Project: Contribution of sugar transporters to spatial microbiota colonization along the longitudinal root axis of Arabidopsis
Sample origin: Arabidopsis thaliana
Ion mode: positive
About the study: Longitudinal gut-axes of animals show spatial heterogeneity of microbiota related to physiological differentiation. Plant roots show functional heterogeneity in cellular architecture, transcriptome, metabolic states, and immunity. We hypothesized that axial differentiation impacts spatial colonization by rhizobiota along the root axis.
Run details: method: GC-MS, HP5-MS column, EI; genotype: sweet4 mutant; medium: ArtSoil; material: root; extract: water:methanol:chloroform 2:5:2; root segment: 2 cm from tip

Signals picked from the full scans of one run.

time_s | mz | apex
938 | 187.1 | 2.0e4
938 | 185.1 | 1.9e4
957 | 259.1 | 1.5e5
957 | 73.1 | 8.8e4
957 | 189.1 | 7.4e4
957 | 243.1 | 2.5e4
957 | 374.2 | 2.3e4
957 | 74.0 | 2.0e4
957 | 100.0 | 3.9e4
957 | 359.1 | 2.7e4
960 | 258.1 | 7.1e4
960 | 159.0 | 2.5e4
960 | 243.1 | 2.1e4
963 | 218.1 | 2.3e4
966 | 103.0 | 2.2e4
966 | 205.1 | 2.8e4
966 | 217.1 | 8.3e4
966 | 361.2 | 5.7e4
966 | 204.1 | 3.5e4
975 | 305.1 | 2.4e5
975 | 217.1 | 2.2e5
975 | 73.1 | 1.2e5
975 | 318.1 | 1.2e5
975 | 191.1 | 1.1e5
975 | 319.2 | 5.4e4
975 | 265.1 | 5.1e4
975 | 204.1 | 4.7e4
975 | 129.1 | 2.4e4
975 | 432.2 | 2.4e4
975 | 320.1 | 2.3e4
975 | 367.2 | 2.1e4
975 | 433.2 | 2.0e4
975 | 103.1 | 2.0e4
975 | 133.0 | 2.3e4
986 | 319.1 | 2.2e4
993 | 204.1 | 4.4e4
1018 | 333.1 | 3.6e4
1020 | 357.2 | 2.9e4
1023 | 117.0 | 5.4e5
1023 | 132.0 | 3.3e5
1023 | 73.1 | 2.9e5
1023 | 129.0 | 2.2e5
1023 | 75.0 | 2.2e5
1023 | 145.1 | 2.2e5
1023 | 131.0 | 8.1e4
1023 | 133.0 | 7.6e4
1023 | 69.1 | 4.3e4
1023 | 83.1 | 3.1e4
1023 | 97.1 | 2.9e4
1023 | 116.1 | 2.8e4
1023 | 95.1 | 2.6e4
1023 | 187.1 | 2.6e4
1023 | 159.1 | 2.4e4
1023 | 98.1 | 2.3e4
1023 | 81.1 | 2.1e4
1023 | 341.3 | 7.4e5
1023 | 356.3 | 1.0e5
1023 | 201.1 | 8.3e4
1023 | 313.2 | 4.7e4
1023 | 297.3 | 4.2e4
1023 | 185.1 | 2.8e4
1023 | 257.2 | 2.7e4
1023 | 143.0 | 2.1e4
1026 | 211.0 | 3.7e4
1026 | 299.1 | 6.6e4
1026 | 227.0 | 5.6e4
1026 | 315.1 | 4.1e4
1026 | 243.1 | 3.2e4
1026 | 191.1 | 2.1e4
1027 | 156.1 | 2.9e4
1027 | 414.2 | 1.5e5
1027 | 242.1 | 4.6e4
1027 | 183.1 | 2.3e4
1027 | 325.1 | 2.1e4
1027 | 128.1 | 2.0e4
1032 | 333.1 | 3.5e4
1032 | 103.0 | 1.9e4
1069 | 315.1 | 1.9e4
1075 | 73.1 | 5.5e4
1075 | 299.1 | 4.7e4
1075 | 387.2 | 3.9e4
1096 | 217.1 | 2.6e4
1114 | 318.2 | 1.9e4
1171 | 186.1 | 2.7e4
1198 | 361.2 | 2.0e6
1198 | 217.1 | 6.4e5
1198 | 73.1 | 4.6e5
1198 | 147.1 | 3.0e5
1198 | 271.1 | 2.5e5
1198 | 169.1 | 2.1e5
1198 | 103.1 | 1.4e5
1198 | 243.1 | 1.4e5
1198 | 129.0 | 1.3e5
1198 | 319.1 | 1.2e5
1198 | 191.1 | 1.0e5
1198 | 204.1 | 5.9e4
1198 | 331.1 | 5.8e4
1198 | 205.1 | 5.3e4
1198 | 230.1 | 5.2e4
1198 | 189.0 | 4.6e4
